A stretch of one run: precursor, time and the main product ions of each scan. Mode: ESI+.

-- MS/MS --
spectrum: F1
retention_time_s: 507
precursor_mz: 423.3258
m/z (Th)            relative abundance
423.3232            999
421.3025            57
381.4632            37
343.1819            37
342.2056            41
338.0545            40
337.1220            43
315.0063            34
279.7519            34
277.9474            40
271.0136            38
259.2416            47
208.0803            37
195.0926            38
184.9810            41
162.0551            39
161.1342            34
156.9829            49

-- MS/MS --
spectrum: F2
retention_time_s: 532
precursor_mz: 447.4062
m/z (Th)            relative abundance
447.4076            999
445.3574            162
445.3070            181
444.9669            207
405.2135            185
381.2956            158
371.3525            185
314.3071            290
313.3126            633
271.7677            196
256.2726            162
255.2675            509
221.9932            166
197.2260            275
175.1332            181
141.1631            181
113.1300            177
111.1175            158

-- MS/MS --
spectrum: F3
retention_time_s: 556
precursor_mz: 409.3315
m/z (Th)            relative abundance
409.3285            414
407.3451            170
379.0074            303
376.4464            289
371.3007            259
345.3406            281
304.0497            370
294.0847            215
272.0736            222
271.1017            325
271.0736            547
239.1277            333
239.0538            229
231.2523            414
227.0280            229
221.2528            289
165.0751            451
135.0481            999

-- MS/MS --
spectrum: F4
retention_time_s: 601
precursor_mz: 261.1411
m/z (Th)            relative abundance
259.0848            744
189.1046            999

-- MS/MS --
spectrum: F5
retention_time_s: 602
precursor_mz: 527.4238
m/z (Th)            relative abundance
525.7830            119
525.2836            999
521.8885            59
518.7607            392
501.2200            404
488.2459            381
482.4017            392
457.3571            630
432.3673            369
385.2591            333
343.2377            214
311.2949            523
309.9866            464
256.9656            535
235.1558            250
193.1464            583
158.9642            345
131.1056            523

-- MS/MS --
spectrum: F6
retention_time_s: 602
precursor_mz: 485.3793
m/z (Th)            relative abundance
485.3865            890
483.3838            890
482.8263            934
482.2793            586
481.9079            804
468.8862            999
447.6752            847
439.3474            521
360.3246            738
341.1871            782
332.9952            673
330.7401            956
291.7721            760
243.1141            912
241.9983            586
212.8879            977
186.9489            130

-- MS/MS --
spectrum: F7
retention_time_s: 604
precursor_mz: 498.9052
m/z (Th)            relative abundance
497.3112            141
497.2624            206
496.4417            216
474.6742            239
465.5312            141
430.9077            258
429.3187            178
387.2303            145
365.1687            183
362.9226            314
316.2939            174
294.9350            141
294.0029            178
227.0450            225
226.9517            999
184.8860            122
158.9692            211
124.9317            281

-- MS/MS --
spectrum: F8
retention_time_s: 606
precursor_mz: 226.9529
m/z (Th)            relative abundance
211.1191            520
185.1102            657
185.0912            383
184.1799            520
183.0877            411
180.9612            452
171.1730            397
171.0897            616
169.0756            616
167.1352            561
164.9657            465
158.9658            547
145.9476            397
143.0791            561
116.9631            370
114.9508            725
110.0497            356
90.9761             999

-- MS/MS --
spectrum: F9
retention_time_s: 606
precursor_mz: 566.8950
m/z (Th)            relative abundance
566.9008            133
564.4136            107
545.8737            118
537.3887            110
527.2916            107
514.4786            107
500.3398            98
430.9225            251
364.9385            153
363.9508            127
362.9270            471
294.9413            263
271.9175            107
226.9494            999
162.0468            127
155.0037            124
135.0024            133
83.9849             98

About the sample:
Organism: Homo sapiens
Acquired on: maXis
Extract: ethanol-water (1:1)
Material: skin swab
Method: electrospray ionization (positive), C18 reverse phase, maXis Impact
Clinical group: healthy
Dataset: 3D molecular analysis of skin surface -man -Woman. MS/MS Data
